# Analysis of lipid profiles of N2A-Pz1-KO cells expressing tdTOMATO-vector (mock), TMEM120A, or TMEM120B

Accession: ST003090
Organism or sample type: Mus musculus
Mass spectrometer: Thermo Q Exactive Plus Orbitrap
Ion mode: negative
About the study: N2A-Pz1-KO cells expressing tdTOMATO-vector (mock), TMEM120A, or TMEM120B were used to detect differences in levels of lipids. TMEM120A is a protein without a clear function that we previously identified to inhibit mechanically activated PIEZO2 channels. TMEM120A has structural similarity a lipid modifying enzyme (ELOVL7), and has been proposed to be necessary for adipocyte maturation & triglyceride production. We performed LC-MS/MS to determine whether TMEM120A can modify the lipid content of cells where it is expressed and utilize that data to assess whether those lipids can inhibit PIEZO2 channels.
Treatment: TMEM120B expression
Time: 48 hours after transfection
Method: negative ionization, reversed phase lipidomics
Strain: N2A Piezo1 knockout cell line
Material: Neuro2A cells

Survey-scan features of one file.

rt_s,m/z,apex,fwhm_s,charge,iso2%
886,964.7054,1.4e5,15,1,-
886,1010.7076,1.1e5,12,-,-
886,990.8158,1.0e5,10,-,-
886,820.6078,9.9e4,8,-,-
886,655.5985,9.4e4,26,-,-
886,749.5760,9.3e4,13,-,-
886,777.6276,7.1e4,8,-,-
886,701.5141,6.7e4,4,-,-
886,665.6285,6.3e4,6,-,-
886,762.6268,5.8e4,11,-,-
886,976.7052,5.3e4,4,-,-
886,658.5714,2.1e5,10,-,-
886,657.5475,1.6e5,10,1,-
886,899.7252,1.1e5,15,1,-
886,879.6478,1.0e5,12,-,-
886,505.4987,8.1e4,16,-,-
886,353.3424,5.7e4,5,-,-
887,698.9742,1.5e5,10,-,-
887,425.4274,1.1e5,5,-,-
887,749.5918,1.1e5,10,-,-
887,931.6789,9.0e4,11,1,-
887,685.9666,9.0e4,18,-,-
887,882.6239,8.0e4,8,-,-
887,866.6306,7.5e4,21,-,-
887,963.7510,6.1e4,4,-,-
887,732.6328,5.5e4,4,-,-
887,810.6160,5.1e4,6,-,-
887,753.5671,5.1e4,5,-,-
887,699.5602,1.8e5,9,-,-
887,717.5682,1.7e5,10,1,-
887,694.5725,1.5e5,12,-,-
887,767.5862,1.3e5,11,-,-
887,990.7206,1.0e5,11,-,-
887,1011.7107,7.2e4,8,-,-
887,389.2904,6.1e4,6,-,-
887,810.6398,5.9e4,7,-,-
887,298.1563,5.3e4,5,-,-
888,684.5885,2.7e5,10,-,-
888,953.7111,1.1e5,11,-,-
888,589.4969,6.0e4,8,-,-
888,681.5262,1.8e5,11,-,-
888,708.5441,1.8e5,11,-,-
888,631.5078,1.7e5,11,1,44
888,878.6444,1.2e5,14,-,-
888,686.4720,9.3e4,22,-,-
888,690.6423,8.6e4,12,-,-
888,735.6075,8.6e4,8,-,-
888,412.2857,7.7e4,7,-,-
888,659.5306,5.3e4,7,-,-
889,876.6519,9.7e4,11,-,-
889,888.6000,7.1e4,11,-,-
889,492.8888,6.7e4,199,-,-
889,991.8194,6.2e4,9,-,-
889,741.6258,3.5e5,12,-,-
889,646.6160,1.6e5,11,1,-
889,952.7076,1.4e5,19,-,-
889,664.6247,1.3e5,11,-,-
889,711.9816,1.2e5,7,-,-
889,610.5787,9.1e4,11,-,-
889,887.7249,8.9e4,12,-,-
889,750.5947,7.9e4,12,-,-
889,580.5674,7.8e4,12,-,-
889,727.6097,7.1e4,8,-,-
889,525.4675,6.5e4,10,-,-
889,789.6453,5.3e4,6,-,-
889,467.3029,4.9e4,15,-,-
890,684.5437,3.7e5,13,-,-
890,693.5693,2.8e5,14,-,-
890,755.6069,2.5e5,15,1,-
890,639.6297,1.6e5,14,1,-
890,726.5785,1.4e5,9,-,-
890,646.6051,1.4e5,10,1,-
890,732.6518,1.4e5,11,1,-
890,660.5226,1.2e5,11,-,-
890,709.5475,1.0e5,11,-,-
890,700.5636,8.4e4,8,-,-
890,765.6274,8.4e4,12,-,-
890,505.4236,7.4e4,7,-,-
890,431.0479,7.0e4,89,-,-
890,724.6467,5.4e4,5,-,-
890,743.5839,3.0e5,11,1,-
890,658.5264,2.9e5,11,-,-
890,519.5145,2.2e5,14,-,-
890,726.6627,9.9e4,11,-,-
890,711.5788,9.3e4,24,1,-
890,768.5890,8.1e4,12,-,-
890,683.5211,7.2e4,6,-,-
890,531.4393,6.7e4,7,-,-
890,796.2633,6.3e4,9,-,-
891,971.7720,6.3e4,6,-,-
891,752.6803,6.3e4,9,-,-
891,846.6830,5.6e4,3,-,-
891,201.0256,4.8e4,7,-,-
891,533.5299,3.9e5,12,-,-
891,760.3480,1.3e5,13,-,-
891,989.6445,4.8e4,8,-,-
891,636.5940,4.8e4,4,-,-
892,1155.6282,3.8e5,11,-,-
892,760.6263,2.7e5,12,1,-
892,725.5748,2.6e5,10,-,-
892,1118.6553,1.3e5,11,-,-
892,1075.6099,1.2e5,9,-,-
892,959.6211,1.1e5,7,-,-
892,711.4796,1.1e5,15,-,-
892,615.5130,9.0e4,10,-,-
892,728.5491,8.8e4,7,-,-
892,686.9741,6.5e4,9,-,-
892,756.6539,6.5e4,8,-,-
892,211.1340,5.9e4,12,-,-
892,912.7087,5.4e4,3,-,-
892,1133.6463,5.1e4,5,-,-
892,1047.5846,5.0e4,4,-,-
893,670.5910,1.5e5,8,1,-
893,685.5468,1.3e5,10,-,-
893,700.3257,1.1e5,9,-,-
893,520.5178,9.0e4,14,-,-
893,684.5775,8.9e4,11,-,-
893,814.6352,6.6e4,11,-,-
893,313.1645,4.9e4,6,-,-
893,312.2908,2.7e5,10,-,-
893,998.7908,2.6e5,11,1,-
893,697.6115,2.4e5,10,1,-
893,1031.5911,2.1e5,11,1,32
893,534.5332,1.7e5,13,-,-
893,1158.6038,1.3e5,10,-,-
893,865.6690,9.1e4,13,-,-
893,724.5785,7.2e4,13,-,-
893,461.0147,6.5e4,10,-,-
893,877.6553,6.1e4,10,-,-
893,944.6985,5.8e4,11,-,-
893,412.2857,5.7e4,4,-,-
894,699.4804,3.7e5,17,2,-
894,1156.6317,2.7e5,10,-,-
894,1074.6067,2.2e5,9,-,-
894,958.6180,2.1e5,9,-,-
894,1060.6159,1.3e5,10,-,-
894,713.5739,1.2e5,9,-,-
894,995.6150,1.2e5,8,1,-
894,1023.8018,1.1e5,10,-,-
894,820.6061,6.9e4,5,-,-
894,868.6451,6.5e4,13,-,-
894,682.6385,6.1e4,4,-,-
894,794.5727,5.6e4,9,-,-
894,475.4520,2.7e5,10,1,-
894,1041.6198,8.2e4,11,-,-
894,942.7214,7.1e4,14,-,-
894,613.5417,6.6e4,8,-,-
894,1155.5968,5.2e4,5,-,-
894,864.6657,5.1e4,10,-,-
895,997.7876,3.7e5,11,-,-
895,712.4875,3.5e5,13,-,-
895,536.5489,3.2e5,15,1,-
895,683.5409,2.3e5,11,-,-
895,954.7215,2.1e5,15,-,-
895,916.7039,2.1e5,14,-,-
895,812.6558,1.5e5,11,1,-
895,659.5184,1.5e5,8,-,-
895,656.5984,1.3e5,9,-,-
895,978.7212,6.4e4,9,-,-
895,776.3427,5.5e4,5,-,-
895,924.7086,4.8e4,5,-,-
895,1117.6518,1.8e5,10,-,-
895,597.5571,1.7e5,10,1,-
895,957.6495,1.5e5,11,-,-
895,970.7134,7.9e4,14,1,-
895,1024.8054,7.2e4,12,-,-
895,298.1563,6.7e4,6,-,-
895,950.7266,6.0e4,13,-,-
895,714.5771,5.9e4,6,-,-
895,891.7187,4.8e4,6,-,-
896,759.7625,9.6e4,10,-,-
896,719.5849,8.9e4,12,-,-
896,239.0958,7.4e4,116,-,-
896,1159.6065,7.1e4,8,-,-
896,788.9773,5.4e4,14,-,-
896,720.6518,1.9e5,10,1,-
896,570.5387,1.1e5,9,-,-
896,751.5928,9.8e4,12,1,-
896,602.5654,7.3e4,10,-,-
896,565.5201,5.1e4,6,-,-
897,428.8737,2.3e5,476,-,-
897,710.5592,1.7e5,11,1,-
897,917.7074,1.5e5,12,-,-
897,689.5740,1.1e5,9,-,-
897,318.9046,6.9e4,208,-,-
897,820.6064,6.0e4,5,-,-
897,769.6016,1.9e5,9,1,-
897,914.7245,1.8e5,12,-,-
897,501.4675,1.1e5,10,-,-
897,891.6845,7.9e4,14,-,-
897,666.5756,7.8e4,9,-,-
897,770.6895,6.1e4,8,-,-
897,285.9997,5.3e4,4,-,-
897,761.3512,5.1e4,8,-,-
897,313.2941,5.1e4,8,-,-
898,686.6288,3.3e5,10,-,-
898,639.5569,3.0e5,10,1,-
898,437.4364,1.7e5,12,-,-
898,788.6458,1.5e5,13,-,-
898,695.5848,1.4e5,10,1,-
